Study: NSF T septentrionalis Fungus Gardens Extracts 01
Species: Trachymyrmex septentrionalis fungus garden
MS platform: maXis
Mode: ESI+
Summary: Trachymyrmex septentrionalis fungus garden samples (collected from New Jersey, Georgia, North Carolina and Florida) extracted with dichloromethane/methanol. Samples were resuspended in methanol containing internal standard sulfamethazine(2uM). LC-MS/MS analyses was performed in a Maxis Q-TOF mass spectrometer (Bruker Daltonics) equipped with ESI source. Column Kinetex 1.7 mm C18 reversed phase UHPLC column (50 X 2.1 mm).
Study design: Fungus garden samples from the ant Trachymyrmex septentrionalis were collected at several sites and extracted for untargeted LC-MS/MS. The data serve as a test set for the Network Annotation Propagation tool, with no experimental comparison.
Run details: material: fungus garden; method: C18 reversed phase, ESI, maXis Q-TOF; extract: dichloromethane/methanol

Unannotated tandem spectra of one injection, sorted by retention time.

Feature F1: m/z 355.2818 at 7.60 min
355.2823 <100>;
324.3229 <14>;
293.2471 <9>;
263.1921 <12>;
235.1607 <14>;
182.0006 <9>

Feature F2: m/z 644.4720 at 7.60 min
644.4683 <100>;
642.4064 <8>;
627.4510 <8>;
626.5228 <6>;
626.4542 <15>;
625.2893 <11>;
616.4070 <6>;
616.3543 <9>;
587.3588 <12>;
572.9958 <12>;
571.0760 <8>;
545.2319 <10>;
539.2907 <7>;
533.2588 <6>;
491.1957 <8>;
479.1498 <8>;
475.3725 <10>;
474.3785 <65>;
474.2694 <7>;
461.2911 <7>;
457.2875 <13>;
456.3755 <7>;
435.5240 <13>;
407.9298 <12>;
406.2411 <18>;
392.3105 <7>;
388.2381 <8>;
384.1557 <6>;
335.2311 <11>;
315.1060 <11>;
313.2729 <9>;
301.0995 <15>;
288.1645 <8>;
236.1492 <21>;
200.1258 <8>;
197.0754 <8>

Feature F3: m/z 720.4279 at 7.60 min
702.4293 <28>;
685.4064 <13>;
684.4138 <45>;
638.3624 <12>;
603.5205 <10>;
585.2780 <10>;
581.2062 <11>;
578.5222 <26>;
577.5182 <42>;
575.3671 <11>;
550.4980 <14>;
549.5052 <10>;
507.7803 <13>;
478.2380 <18>;
429.2392 <9>;
385.2304 <10>;
371.1990 <10>;
369.1362 <9>;
345.1704 <9>;
337.2104 <11>;
311.2585 <11>;
297.2944 <9>;
294.2896 <11>;
292.1021 <31>;
274.0945 <100>;
266.2510 <11>;
254.2598 <10>;
253.2669 <11>;
241.1464 <16>;
237.2344 <12>;
226.0724 <13>;
213.1258 <11>;
177.1622 <9>;
176.8745 <11>;
175.1132 <11>;
171.1184 <17>

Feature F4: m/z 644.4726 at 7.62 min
644.4728 <100>;
627.4498 <10>;
626.4369 <7>;
555.3737 <10>;
545.9695 <7>;
539.2972 <9>;
527.1930 <8>;
523.3099 <7>;
519.2904 <6>;
487.0728 <6>;
480.9337 <9>;
480.4799 <9>;
478.2383 <6>;
476.2408 <9>;
475.3906 <8>;
474.3765 <46>;
463.3053 <9>;
456.3665 <8>;
442.4715 <6>;
427.2766 <9>;
424.9655 <9>;
421.3235 <7>;
419.2380 <9>;
417.2059 <10>;
407.2535 <6>;
406.2485 <28>;
388.2359 <21>;
370.1835 <6>;
369.1841 <8>;
367.2549 <7>;
343.1884 <6>;
316.0607 <10>;
284.7705 <7>;
257.0727 <6>;
245.1512 <8>;
224.9858 <13>

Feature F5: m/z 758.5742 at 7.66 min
758.5822 <18>;
756.5853 <11>;
756.5215 <9>;
737.5834 <10>;
736.5696 <9>;
670.4827 <9>;
632.5447 <11>;
618.5608 <16>;
617.5468 <39>;
613.5065 <14>;
603.5380 <12>;
589.5224 <21>;
586.7119 <9>;
576.5281 <12>;
576.4940 <14>;
575.5040 <29>;
525.7078 <8>;
524.4873 <11>;
512.7337 <8>;
498.3793 <33>;
496.3701 <16>;
491.1448 <10>;
479.3627 <8>;
475.3649 <9>;
465.7329 <12>;
437.1622 <11>;
434.2285 <11>;
407.2433 <9>;
400.2894 <12>;
379.3604 <8>;
315.1896 <9>;
314.2812 <9>;
297.2326 <11>;
257.2265 <10>;
211.0789 <8>;
184.0751 <100>

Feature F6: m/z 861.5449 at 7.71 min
841.2463 <4>;
810.9923 <5>;
800.9522 <5>;
765.5319 <5>;
756.5565 <4>;
747.6024 <4>;
734.4677 <4>;
686.4886 <4>;
665.4783 <4>;
633.1756 <4>;
594.3678 <5>;
579.5352 <6>;
577.5256 <9>;
575.5193 <5>;
555.2781 <4>;
515.1560 <4>;
512.2077 <4>;
511.2079 <15>;
509.2761 <11>;
508.2735 <33>;
507.2691 <100>;
506.3126 <4>;
504.3332 <5>;
497.0079 <4>;
496.0146 <4>;
487.2126 <4>;
484.9919 <4>;
468.1729 <5>;
462.2657 <4>;
394.2021 <4>;
375.2581 <5>;
374.3086 <4>;
303.9594 <4>;
301.0930 <4>;
283.0238 <8>;
207.1451 <4>

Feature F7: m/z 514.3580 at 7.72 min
512.2048 <56>;
511.3850 <19>;
511.3494 <30>;
511.2058 <100>;
505.3449 <14>;
503.3173 <12>;
498.1576 <14>;
481.2482 <17>;
450.9744 <19>;
448.2808 <16>;
447.2805 <12>;
445.2715 <14>;
430.6527 <23>;
416.0007 <15>;
411.9516 <11>;
409.9923 <12>;
407.1442 <14>;
404.2906 <23>;
398.2712 <25>;
396.9781 <29>;
393.6604 <17>;
390.2557 <13>;
389.2559 <13>;
387.2548 <17>;
371.2368 <13>;
332.1790 <15>;
331.2076 <18>;
308.1201 <20>;
301.1906 <17>;
290.1834 <17>;
261.1218 <17>;
244.1034 <25>;
239.0560 <14>;
234.2212 <15>;
233.1667 <19>;
184.0843 <22>

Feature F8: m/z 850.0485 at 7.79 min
847.4490 <6>;
846.4625 <7>;
818.5024 <3>;
810.0215 <5>;
809.2241 <3>;
809.0108 <21>;
808.0009 <100>;
795.3902 <3>;
789.4672 <3>;
704.9082 <3>;
695.9692 <4>;
675.9905 <4>;
586.3694 <4>;
579.4462 <3>;
576.5052 <6>;
575.5040 <12>;
565.5499 <4>;
493.7160 <3>;
355.1508 <3>;
338.2758 <4>;
282.2805 <3>;
185.0730 <3>;
184.0755 <13>

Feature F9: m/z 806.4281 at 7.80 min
806.4291 <100>;
804.4285 <15>;
802.5034 <15>;
751.5733 <13>;
748.4121 <18>;
747.4127 <22>;
746.4128 <62>;
718.4926 <11>;
715.2358 <12>;
694.6083 <13>;
693.9924 <15>;
690.3995 <11>;
626.3903 <21>;
624.4913 <11>;
579.5421 <11>;
575.4890 <12>;
550.5334 <21>;
548.2389 <12>;
518.3762 <12>;
494.3338 <12>;
455.2409 <12>;
417.2149 <11>;
403.2328 <11>;
390.2296 <21>;
379.2032 <11>;
372.2187 <17>;
366.7719 <13>;
309.1637 <14>;
308.1938 <15>;
291.1965 <19>;
262.2697 <16>;
256.0557 <13>;
215.1784 <13>;
215.1069 <14>;
196.9868 <13>;
184.0696 <11>

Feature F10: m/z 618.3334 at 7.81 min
616.4535 <5>;
604.3032 <12>;
602.3060 <26>;
583.1473 <4>;
582.3211 <4>;
567.3348 <5>;
560.2930 <6>;
551.0576 <5>;
544.2683 <6>;
531.2789 <5>;
530.2744 <5>;
501.2345 <4>;
446.2423 <4>;
410.2312 <4>;
371.1737 <5>;
344.1841 <5>;
342.1830 <4>;
338.1277 <5>;
337.2748 <4>;
333.9630 <4>;
331.2347 <4>;
331.1355 <5>;
330.1447 <20>;
329.1466 <33>;
328.1461 <100>;
320.1182 <5>;
310.0979 <6>;
291.1530 <4>;
278.0538 <5>;
272.1045 <4>;
271.1059 <6>;
270.1016 <6>;
234.1297 <7>;
219.0992 <6>;
198.8588 <6>;
187.1458 <5>

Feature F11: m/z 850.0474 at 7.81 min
846.5919 <4>;
846.4659 <8>;
832.0665 <3>;
829.5515 <4>;
809.0065 <22>;
808.0011 <100>;
792.4241 <4>;
790.5773 <3>;
734.3642 <4>;
721.4873 <3>;
719.7125 <3>;
646.3433 <3>;
617.5450 <4>;
613.4775 <4>;
602.3473 <3>;
590.4844 <3>;
575.5056 <18>;
565.2137 <4>;
551.4939 <5>;
542.4639 <6>;
523.4726 <4>;
520.2725 <5>;
474.2796 <4>;
445.1724 <3>;
442.7311 <3>;
375.3080 <5>;
333.2294 <3>;
313.2773 <5>;
299.2576 <12>;
267.1568 <4>;
265.2443 <3>;
228.1502 <4>;
185.0805 <5>;
184.0730 <10>

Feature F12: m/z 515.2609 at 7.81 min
515.2617 <100>;
513.4044 <9>;
487.2994 <12>;
487.2591 <7>;
444.1883 <4>;
412.1810 <8>;
395.3286 <12>;
310.0884 <9>;
284.1504 <14>;
266.0736 <9>;
247.0011 <9>;
230.9881 <11>;
199.1395 <10>

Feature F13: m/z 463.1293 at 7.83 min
460.9960 <9>;
447.2413 <13>;
437.3060 <9>;
432.3412 <15>;
406.0828 <10>;
398.1192 <10>;
391.7781 <10>;
377.3140 <8>;
361.0224 <18>;
302.0563 <23>;
300.0579 <32>;
299.0613 <100>;
291.2294 <10>;
286.9932 <16>;
285.0316 <11>;
282.0508 <28>;
281.0535 <33>;
269.0041 <9>;
262.7873 <13>;
244.0573 <17>;
241.0162 <17>;
238.9463 <8>;
236.1461 <9>;
229.0179 <12>;
228.0341 <15>;
227.0409 <25>;
226.0404 <11>;
225.0445 <49>;
224.0603 <10>;
223.0968 <18>;
223.0607 <31>;
208.8870 <10>;
207.0300 <14>;
199.0621 <12>;
194.0908 <10>;
191.0023 <9>

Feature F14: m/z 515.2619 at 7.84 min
515.2620 <100>;
513.4379 <11>;
513.3605 <5>;
505.8666 <4>;
487.2570 <6>;
481.3508 <5>;
470.3125 <5>;
455.2463 <4>;
453.3323 <6>;
444.2174 <6>;
392.2654 <5>;
377.3082 <7>;
357.1204 <9>;
352.9601 <5>;
338.2045 <6>;
308.2106 <4>;
280.9131 <7>;
256.2592 <4>;
202.1365 <8>

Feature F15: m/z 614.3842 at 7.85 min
599.3513 <28>;
598.3472 <47>;
566.3264 <12>;
556.3485 <8>;
547.3671 <8>;
544.2516 <8>;
529.3179 <8>;
524.3219 <29>;
519.2734 <8>;
496.7275 <8>;
486.2849 <8>;
474.3778 <18>;
456.2774 <8>;
454.2835 <19>;
451.3196 <8>;
411.2114 <15>;
383.2200 <8>;
379.3322 <8>;
377.2379 <10>;
353.1785 <11>;
337.1021 <9>;
325.2004 <26>;
324.3516 <8>;
324.1908 <53>;
313.0970 <9>;
292.1701 <100>;
278.1518 <9>;
262.1535 <10>;
259.1390 <10>;
248.1377 <13>;
236.1420 <9>;
235.1316 <38>;
234.1278 <65>;
225.0459 <8>;
224.1486 <15>;
219.1031 <8>

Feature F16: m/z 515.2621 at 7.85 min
515.2652 <100>;
513.4270 <7>;
513.3967 <8>;
508.4779 <8>;
492.3626 <10>;
488.2606 <8>;
487.2631 <8>;
459.3406 <7>;
455.3895 <9>;
455.2575 <8>;
453.0289 <8>;
399.2310 <8>;
399.1778 <6>;
358.2734 <12>;
322.9749 <5>;
303.2685 <6>;
277.1028 <6>;
259.0894 <9>;
232.1373 <9>;
231.1534 <7>;
207.1049 <8>;
203.1290 <9>;
192.1103 <9>;
192.0875 <11>;
187.0733 <14>;
184.0708 <5>

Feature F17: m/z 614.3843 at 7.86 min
602.3057 <9>;
599.3414 <12>;
598.3514 <38>;
582.3792 <4>;
566.3260 <6>;
557.3413 <8>;
556.3372 <19>;
526.3219 <17>;
525.3193 <17>;
524.3150 <28>;
513.3320 <5>;
511.3397 <5>;
507.3054 <9>;
506.3065 <17>;
497.3147 <5>;
474.3691 <8>;
454.2775 <7>;
437.2733 <5>;
436.2639 <8>;
423.2591 <5>;
418.9484 <5>;
376.2278 <4>;
324.1926 <15>;
294.1777 <5>;
293.1726 <20>;
292.1704 <50>;
290.1508 <4>;
275.1626 <14>;
267.1578 <5>;
253.1903 <5>;
250.1604 <6>;
248.1446 <8>;
236.1458 <8>;
235.1312 <8>;
234.1271 <100>;
218.0885 <5>

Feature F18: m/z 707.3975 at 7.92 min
707.4017 <100>;
705.4753 <3>;
705.4437 <3>;
705.3704 <3>;
704.5280 <2>;
703.9473 <2>;
703.6210 <2>;
656.1696 <2>;
565.5173 <8>;
564.5057 <3>;
563.5056 <7>;
537.4084 <2>;
498.9999 <2>;
498.3684 <2>;
475.3843 <2>;
474.3682 <2>;
472.3808 <3>;
456.7526 <3>;
429.0437 <2>;
425.1985 <2>;
422.1766 <2>;
421.0336 <2>;
413.3365 <2>;
392.2379 <2>;
385.3066 <2>;
353.2364 <2>;
350.3245 <2>;
331.1382 <3>;
318.8062 <2>;
288.9840 <3>;
262.0753 <2>;
252.2367 <5>;
239.2336 <4>;
212.1367 <3>;
184.0769 <2>;
163.0562 <2>

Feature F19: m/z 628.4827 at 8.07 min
628.4744 <100>;
626.4324 <6>;
611.8707 <8>;
585.2316 <5>;
568.3658 <6>;
559.8306 <6>;
557.0169 <9>;
549.2753 <6>;
539.2785 <5>;
515.2804 <8>;
515.1173 <6>;
502.3850 <7>;
477.3814 <6>;
475.4518 <9>;
475.3848 <10>;
474.4272 <5>;
474.3802 <35>;
474.3369 <8>;
457.3815 <5>;
456.3681 <8>;
418.3018 <6>;
391.2372 <5>;
390.2477 <35>;
385.2311 <7>;
372.2588 <5>;
372.2323 <6>;
353.2915 <6>;
341.2118 <12>;
313.2816 <7>;
299.1209 <6>;
295.1787 <6>;
287.1673 <5>;
285.1647 <9>;
236.1485 <13>;
235.1047 <8>;
184.0673 <5>

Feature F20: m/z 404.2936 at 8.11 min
404.2950 <33>;
384.3363 <7>;
348.2314 <5>;
344.2263 <5>;
337.1955 <4>;
306.2227 <5>;
277.1854 <7>;
266.1639 <4>;
264.1686 <5>;
263.1379 <6>;
255.1603 <6>;
248.1479 <5>;
220.1318 <4>;
217.1875 <5>;
217.1544 <4>;
203.1198 <3>;
198.1364 <3>;
196.1068 <10>;
194.1047 <5>;
185.1123 <11>;
184.1116 <18>;
183.2174 <8>;
183.1020 <5>;
182.0948 <100>;
170.1085 <4>;
167.1278 <6>;
166.0674 <4>

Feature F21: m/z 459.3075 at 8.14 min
459.3067 <100>;
457.3550 <12>;
455.1707 <3>;
454.1724 <2>;
423.1895 <2>;
401.3038 <6>;
397.2422 <3>;
379.2590 <5>;
323.2469 <5>;
320.0321 <3>;
319.1856 <4>;
305.2464 <4>;
279.1656 <2>;
243.2074 <4>;
174.1425 <2>

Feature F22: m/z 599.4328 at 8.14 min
596.5189 <9>;
587.8704 <12>;
584.1755 <8>;
566.3127 <12>;
557.3112 <8>;
545.5058 <9>;
541.1953 <11>;
538.3094 <13>;
526.3640 <11>;
519.2411 <13>;
509.2385 <4>;
483.2985 <7>;
469.3097 <9>;
467.2722 <8>;
464.2722 <13>;
455.3389 <7>;
429.2705 <18>;
426.1795 <9>;
379.2818 <11>;
371.3204 <11>;
370.1826 <14>;
368.2012 <10>;
362.1498 <10>;
361.2367 <8>;
337.2021 <100>;
335.1892 <13>;
326.9232 <10>;
325.1596 <16>;
319.2213 <7>;
319.1895 <28>;
278.1534 <8>;
260.1654 <11>;
247.1269 <11>;
206.1475 <11>;
178.0615 <14>

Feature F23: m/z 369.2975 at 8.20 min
369.2964 <100>;
367.3785 <10>;
367.2211 <4>;
335.2908 <9>;
308.1735 <7>;
284.0415 <6>;
282.1021 <5>;
256.0986 <3>;
220.1743 <4>;
219.1727 <11>;
199.9639 <17>;
194.1968 <10>;
189.0126 <4>

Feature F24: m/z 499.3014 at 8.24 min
499.3021 <100>;
496.3257 <2>;
444.3568 <2>;
410.3416 <6>;
364.9586 <4>;
327.2620 <2>;
325.2372 <3>;
283.2054 <5>;
282.8299 <3>;
253.1742 <6>;
236.1294 <11>;
222.2301 <6>;
209.1418 <5>;
208.1381 <3>;
192.1322 <5>;
181.1208 <5>

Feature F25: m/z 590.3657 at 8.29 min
590.3683 <100>;
588.3646 <8>;
564.6851 <8>;
557.2899 <6>;
555.3099 <8>;
553.2088 <9>;
552.3871 <7>;
545.2518 <6>;
531.3392 <9>;
531.2530 <9>;
530.3414 <38>;
478.2409 <13>;
478.1706 <7>;
475.2909 <6>;
474.2730 <8>;
444.2864 <10>;
429.1080 <7>;
423.2890 <7>;
418.2144 <20>;
404.1726 <6>;
368.2043 <6>;
363.1749 <6>;
359.2038 <8>;
308.9455 <9>;
296.2813 <8>;
281.1744 <7>;
280.1534 <22>;
278.1332 <6>;
262.1382 <5>;
249.1417 <7>;
242.2868 <6>;
235.1543 <11>;
234.1434 <12>;
221.0816 <8>;
217.1110 <12>;
207.1380 <7>

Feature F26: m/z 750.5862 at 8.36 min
750.5877 <100>;
736.6143 <3>;
736.3600 <2>;
735.5880 <7>;
734.5874 <14>;
711.9345 <2>;
620.4280 <2>;
613.5253 <2>;
606.5689 <3>;
605.5383 <2>;
595.4773 <3>;
592.5386 <3>;
591.5403 <5>;
579.5327 <7>;
578.5248 <10>;
577.5239 <11>;
575.5189 <3>;
565.5172 <4>;
563.5002 <5>;
513.3781 <3>;
512.3538 <8>;
495.3525 <2>;
493.3748 <2>;
475.3812 <8>;
474.3787 <27>;
467.3680 <2>;
457.3629 <3>;
456.3714 <3>;
365.1608 <2>;
321.2941 <2>;
316.1865 <2>;
273.1445 <3>;
240.2440 <4>;
236.1464 <4>;
184.0701 <2>;
181.1269 <3>

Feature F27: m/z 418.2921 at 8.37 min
418.2966 <100>;
416.4026 <11>;
416.3276 <9>;
397.4179 <6>;
385.3293 <5>;
350.2719 <7>;
337.2031 <4>;
337.1776 <7>;
324.2225 <6>;
317.1703 <10>;
311.2574 <7>;
306.7726 <6>;
306.1705 <15>;
305.1465 <8>;
293.1354 <4>;
277.9986 <10>;
273.2177 <12>;
263.2338 <9>;
261.2273 <6>;
254.9500 <9>;
251.0671 <8>;
217.0292 <8>;
201.0400 <9>;
193.0338 <8>;
184.0762 <10>;
179.0414 <8>

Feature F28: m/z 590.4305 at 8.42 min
588.5803 <37>;
588.4140 <23>;
588.3448 <45>;
587.4163 <79>;
587.3063 <22>;
574.4623 <21>;
570.5264 <45>;
569.5809 <26>;
565.2230 <23>;
531.3466 <54>;
531.2568 <21>;
530.3418 <100>;
528.3080 <22>;
524.1725 <20>;
495.4068 <28>;
475.2791 <20>;
471.3355 <38>;
470.3186 <20>;
462.1411 <25>;
425.3152 <29>;
419.2183 <23>;
418.2136 <22>;
361.2205 <25>;
350.1861 <23>;
325.2706 <22>;
300.2324 <24>;
293.0481 <24>;
281.1537 <56>;
280.1485 <79>;
262.1500 <51>;
257.2479 <24>;
251.1890 <26>;
249.0666 <26>;
225.1117 <20>;
208.0963 <28>;
200.1248 <25>

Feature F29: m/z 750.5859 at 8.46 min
750.5844 <100>;
747.6423 <2>;
747.5894 <4>;
736.6355 <2>;
736.5917 <2>;
735.5959 <4>;
734.5936 <9>;
733.6066 <2>;
695.4973 <2>;
680.5494 <3>;
667.4899 <13>;
614.5266 <2>;
612.4849 <2>;
606.5403 <2>;
592.5227 <3>;
579.5341 <7>;
578.5164 <7>;
577.5177 <10>;
564.5147 <3>;
563.4977 <6>;
547.2307 <2>;
513.3549 <3>;
512.3562 <9>;
494.3696 <3>;
475.3802 <7>;
474.3773 <22>;
468.3764 <2>;
467.3723 <2>;
456.3670 <6>;
446.3501 <2>;
393.3085 <2>;
289.1013 <2>;
277.9702 <2>;
239.2332 <4>;
204.1275 <2>;
184.0728 <5>

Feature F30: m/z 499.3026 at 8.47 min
499.3013 <100>;
497.5171 <1>;
496.4703 <1>;
496.3059 <1>;
495.9694 <1>;
494.9048 <1>;
492.1682 <1>;
483.4760 <1>;
460.0394 <1>;
442.3076 <3>;
439.2798 <1>;
388.2239 <1>;
387.2372 <1>;
361.0373 <1>;
353.2628 <1>;
348.1887 <1>;
336.2331 <2>;
335.2196 <17>;
331.1620 <1>;
330.1632 <2>;
325.2118 <1>;
321.2485 <1>;
321.1864 <1>;
303.1498 <2>;
302.1411 <1>;
282.1703 <1>;
277.0671 <1>;
259.2361 <1>;
254.1380 <1>;
252.1309 <1>;
236.1405 <1>;
224.0983 <1>;
223.0981 <1>;
216.0956 <1>;
207.0537 <1>

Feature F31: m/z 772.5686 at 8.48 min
772.5655 <23>;
770.4899 <7>;
769.6158 <6>;
769.4982 <9>;
758.6115 <11>;
738.5915 <7>;
728.5943 <6>;
726.5226 <7>;
715.4696 <7>;
714.5469 <7>;
713.4831 <7>;
698.5337 <9>;
687.5048 <14>;
686.5003 <37>;
686.4161 <8>;
685.4987 <100>;
603.5251 <10>;
601.5032 <7>;
580.5228 <6>;
579.5479 <8>;
578.5211 <9>;
496.3580 <6>;
489.3445 <8>;
476.2348 <6>;
474.3668 <7>;
386.2007 <6>;
336.1475 <9>;
326.2741 <6>;
319.2213 <6>;
279.1091 <7>;
253.1389 <6>;
211.1693 <7>;
195.0013 <47>;
185.0694 <6>;
184.0722 <8>;
179.1883 <6>

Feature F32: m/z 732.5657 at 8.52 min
732.5750 <100>;
593.5387 <6>;
592.5347 <26>;
591.6351 <3>;
591.5350 <69>;
590.5176 <3>;
589.5183 <3>;
563.5050 <8>;
499.3774 <3>;
498.3793 <29>;
496.3559 <4>;
480.3698 <5>;
474.3842 <7>;
473.3661 <2>;
472.3627 <14>;
471.3522 <7>;
470.3456 <36>;
452.3341 <4>;
433.2971 <2>;
322.3043 <2>;
279.2674 <3>;
253.2483 <2>;
240.2444 <3>;
236.1477 <13>;
184.0741 <11>

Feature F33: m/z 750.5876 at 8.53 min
750.5859 <100>;
748.2911 <2>;
743.5278 <2>;
736.6165 <3>;
735.5911 <5>;
734.5911 <10>;
667.4901 <3>;
611.4824 <4>;
605.6013 <2>;
579.5328 <7>;
578.5372 <6>;
577.5178 <18>;
565.5014 <2>;
564.4962 <3>;
563.5090 <6>;
532.3390 <2>;
514.3808 <3>;
513.3552 <4>;
512.3517 <7>;
496.3700 <2>;
495.3475 <2>;
484.2658 <3>;
476.3692 <2>;
475.3823 <6>;
474.3802 <21>;
465.2806 <3>;
464.2863 <3>;
456.3674 <4>;
393.3604 <2>;
392.3044 <2>;
366.1861 <2>;
277.1497 <2>;
239.2375 <2>;
236.1492 <6>;
194.9983 <2>;
177.1569 <2>

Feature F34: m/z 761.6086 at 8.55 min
761.6116 <100>;
759.5972 <22>;
758.5901 <33>;
732.5874 <7>;
673.5873 <4>;
620.5497 <5>;
619.5607 <15>;
618.5477 <20>;
617.5473 <23>;
591.5353 <11>;
590.5153 <7>;
589.5082 <7>;
577.5127 <16>;
576.5020 <31>;
575.5012 <63>;
515.2577 <5>;
506.2686 <5>;
500.3857 <9>;
499.3850 <34>;
498.5475 <4>;
498.3764 <89>;
497.3524 <5>;
496.3842 <6>;
480.3666 <14>;
393.2363 <4>;
350.2682 <6>;
339.2868 <6>;
313.2769 <6>;
308.2983 <7>;
257.9991 <5>;
236.1514 <8>;
195.0013 <9>;
187.1461 <4>;
186.0771 <4>;
185.0825 <10>;
184.0714 <77>

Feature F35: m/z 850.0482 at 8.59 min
848.4606 <5>;
829.6365 <4>;
810.0120 <6>;
809.0110 <7>;
807.9996 <100>;
795.5034 <3>;
793.4944 <5>;
748.6010 <5>;
720.4758 <4>;
693.4337 <3>;
675.9633 <4>;
672.8849 <4>;
661.3234 <3>;
622.4894 <3>;
615.4178 <4>;
589.4918 <4>;
577.5262 <4>;
576.5042 <13>;
575.5008 <38>;
523.7335 <5>;
520.3298 <3>;
499.3744 <3>;
478.3399 <4>;
476.3603 <3>;
345.2122 <3>;
330.9880 <3>;
327.0886 <4>;
315.2769 <3>;
302.1409 <5>;
299.2680 <4>;
293.2047 <3>;
275.1193 <5>;
252.9490 <3>;
239.2293 <3>;
197.1283 <3>;
184.0775 <4>

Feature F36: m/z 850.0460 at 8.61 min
847.6257 <4>;
846.5826 <4>;
843.0201 <3>;
810.0263 <6>;
809.0039 <18>;
807.9974 <100>;
806.5626 <3>;
768.9221 <3>;
746.5117 <4>;
730.5630 <3>;
700.3322 <3>;
597.4606 <3>;
587.5603 <4>;
576.5052 <6>;
575.5018 <20>;
567.3383 <4>;
564.5056 <6>;
513.1402 <3>;
497.8081 <4>;
495.2812 <3>;
480.3651 <3>;
456.2501 <4>;
416.3344 <3>;
394.2212 <3>;
380.9095 <3>;
299.2677 <3>;
267.1335 <3>;
266.9623 <4>;
261.0968 <3>;
246.0732 <4>;
219.0293 <3>;
205.1559 <5>;
184.0716 <7>

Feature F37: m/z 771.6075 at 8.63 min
771.6094 <100>;
769.6072 <7>;
755.5803 <15>;
754.5612 <12>;
752.5856 <8>;
735.6048 <10>;
713.4979 <7>;
687.5284 <8>;
686.5032 <15>;
685.5638 <8>;
685.5016 <73>;
632.5634 <12>;
631.5607 <30>;
601.5164 <6>;
599.4929 <6>;
590.5352 <6>;
579.5273 <6>;
578.5494 <8>;
577.5103 <6>;
557.2379 <6>;
536.4835 <7>;
532.4140 <6>;
495.3968 <6>;
475.3780 <6>;
474.3849 <8>;
468.3703 <11>;
462.2892 <6>;
393.2818 <7>;
361.1273 <7>;
344.1819 <6>;
236.1452 <6>;
233.2239 <7>;
195.0026 <29>;
188.1171 <7>;
185.0725 <7>;
184.0757 <14>

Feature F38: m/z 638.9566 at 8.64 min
637.4059 <31>;
637.3005 <20>;
635.4271 <18>;
621.4458 <16>;
620.4073 <18>;
581.2391 <19>;
579.3467 <13>;
576.9612 <18>;
557.3904 <19>;
551.2906 <17>;
525.2843 <15>;
525.1876 <30>;
505.3348 <26>;
497.3449 <18>;
496.2805 <19>;
467.3080 <15>;
451.3198 <13>;
447.2890 <100>;
443.2505 <14>;
438.3150 <17>;
434.2926 <16>;
389.2448 <45>;
339.2881 <18>;
333.2732 <12>;
333.2431 <12>;
333.1808 <18>;
332.2924 <26>;
315.2331 <20>;
285.9632 <15>;
268.2643 <13>;
233.1773 <18>;
229.0368 <14>;
205.0946 <16>;
197.1149 <15>

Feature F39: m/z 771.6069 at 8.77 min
771.6105 <100>;
752.6026 <6>;
751.5883 <7>;
735.5911 <11>;
734.5855 <6>;
710.5424 <6>;
698.5239 <7>;
687.5131 <17>;
685.5042 <31>;
683.4809 <8>;
632.5762 <7>;
631.5679 <19>;
630.4817 <5>;
629.5010 <8>;
603.5392 <9>;
600.4947 <12>;
599.4988 <5>;
591.5325 <7>;
581.5416 <7>;
579.5252 <11>;
578.5296 <8>;
577.5218 <12>;
575.4937 <7>;
564.5482 <5>;
515.3607 <5>;
513.3648 <6>;
475.3870 <9>;
439.3135 <5>;
423.1884 <7>;
357.1462 <6>;
265.2466 <8>;
228.0973 <6>;
220.1772 <6>;
195.1000 <6>;
195.0028 <45>;
184.0728 <25>

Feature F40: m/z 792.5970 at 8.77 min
792.5895 <49>;
790.6111 <12>;
790.5753 <12>;
782.5667 <23>;
776.5979 <23>;
775.5879 <57>;
774.5899 <85>;
759.5937 <23>;
758.6008 <41>;
756.5839 <55>;
745.5049 <12>;
745.4650 <12>;
694.5276 <12>;
693.5067 <33>;
692.5207 <31>;
678.4847 <12>;
652.4713 <36>;
630.4039 <11>;
622.4973 <13>;
621.4865 <20>;
603.5251 <14>;
599.5096 <14>;
515.2637 <13>;
513.3585 <14>;
512.3483 <14>;
511.3897 <18>;
499.3815 <12>;
498.3773 <50>;
480.3610 <11>;
449.3526 <13>;
385.2692 <13>;
321.2839 <11>;
291.1188 <11>;
236.1507 <13>;
194.9989 <15>;
184.0733 <100>
